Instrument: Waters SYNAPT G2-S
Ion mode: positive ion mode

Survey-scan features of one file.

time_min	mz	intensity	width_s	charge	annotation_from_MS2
0.54	129.014	1.2e4	17	-
0.54	125.986	7.4e3	13	-
0.54	144.992	5.3e3	17	-
0.60	110.071	5.5e3	29	-
0.60	100.076	5.3e3	12	-
0.69	138.055	8.9e5	22	-
0.69	114.066	3.2e5	17	-
0.69	118.086	1.2e4	22	-
0.75	144.102	1.3e6	17	1
0.75	212.103	2.1e4	17	-
0.75	196.868	6.0e3	17	-
0.75	180.894	5.8e3	17	-
0.75	124.087	5.7e3	17	-
0.75	156.077	5.5e3	21	-
0.75	123.055	4.8e3	25	-
0.75	314.084	2.8e3	25	-
0.75	164.920	2.6e3	17	-
0.75	203.051	2.6e3	12	-
0.75	110.060	2.5e3	25	-
0.75	102.055	2.4e3	12	-
0.75	182.057	2.0e3	24	-
0.75	268.945	1.8e3	21	-
0.75	127.050	1.7e3	12	-
0.75	125.071	1.3e3	25	-
0.75	198.087	1.3e3	12	-
0.83	153.066	1.1e4	21	-
0.83	144.066	1.0e4	15	-
0.83	130.050	5.4e3	28	-
0.83	150.077	3.6e3	12	-
0.83	257.112	3.5e3	12	-
0.83	230.990	2.7e3	12	-
0.83	142.086	2.6e3	24	-
0.83	226.068	2.3e3	20	-
0.83	204.085	1.9e3	15	-
0.83	112.051	1.8e3	20	-
0.83	154.061	1.7e3	15	-
0.83	187.107	1.4e3	12	-
0.83	126.055	1.4e3	17	-
0.83	271.092	1.4e3	28	-
0.89	215.016	6.0e4	20	1
0.89	236.998	8.1e3	20	-
0.89	137.046	4.2e3	12	-
0.89	185.103	2.8e3	20	-
0.89	389.132	2.1e3	12	-
0.89	124.076	1.9e3	20	-
0.89	112.039	1.7e3	20	-
0.89	132.987	1.4e3	15	-
0.94	367.149	1.4e4	15	1
0.94	393.982	8.4e3	15	-
0.94	201.956	8.1e3	20	-
0.94	423.006	6.0e3	15	-
0.94	153.040	3.3e3	15	-
0.94	437.972	2.9e3	15	-
0.94	128.071	2.7e3	25	-
0.94	415.964	2.2e3	15	-
0.94	230.982	1.9e3	12	-
0.94	247.107	1.6e3	15	-
1.02	146.081	1.7e4	13	-
1.02	139.003	7.6e3	16	-
1.02	184.058	4.5e3	16	-
1.02	199.108	4.0e3	16	-
1.02	262.128	3.8e3	23	-
1.02	248.149	2.3e3	23	-
1.02	157.013	1.9e3	16	-
1.02	202.118	1.4e3	20	-
1.02	231.145	1.4e3	20	-
1.02	197.005	1.3e3	16	-
1.08	160.108	2.1e4	16	-
1.08	344.058	8.0e3	16	-
1.08	136.076	7.2e3	16	-
1.08	247.129	5.5e3	21	-
1.08	290.159	5.3e3	28	1
1.08	165.055	5.0e3	16	-
1.08	123.044	4.2e3	23	-
1.08	182.080	4.1e3	32	-
1.08	122.097	3.5e3	16	-
1.08	119.049	3.5e3	23	-
1.08	127.039	3.3e3	20	-
1.08	215.138	3.1e3	20	-
1.08	325.053	2.7e3	25	1
1.08	100.076	2.5e3	16	-
1.08	235.119	2.4e3	16	-
1.08	147.044	2.3e3	23	-
1.08	116.107	2.2e3	16	-
1.08	101.060	2.2e3	21	-
1.08	384.114	2.2e3	40	-
1.08	212.054	1.8e3	23	-
1.08	181.097	1.7e3	20	-
1.08	220.119	1.6e3	28	-
1.08	303.070	1.5e3	25	-
1.08	168.029	1.3e3	16	-
1.16	262.037	9.1e3	13	-	C9H12NO6S+
1.16	231.084	8.5e3	16	1
1.16	284.020	5.4e3	25	-
1.16	384.186	2.6e3	28	1
1.16	149.023	2.3e3	61	-
1.16	204.063	2.3e3	16	-
1.16	306.002	1.9e3	25	-
1.16	198.074	1.9e3	16	-
1.16	252.072	1.7e3	40	-
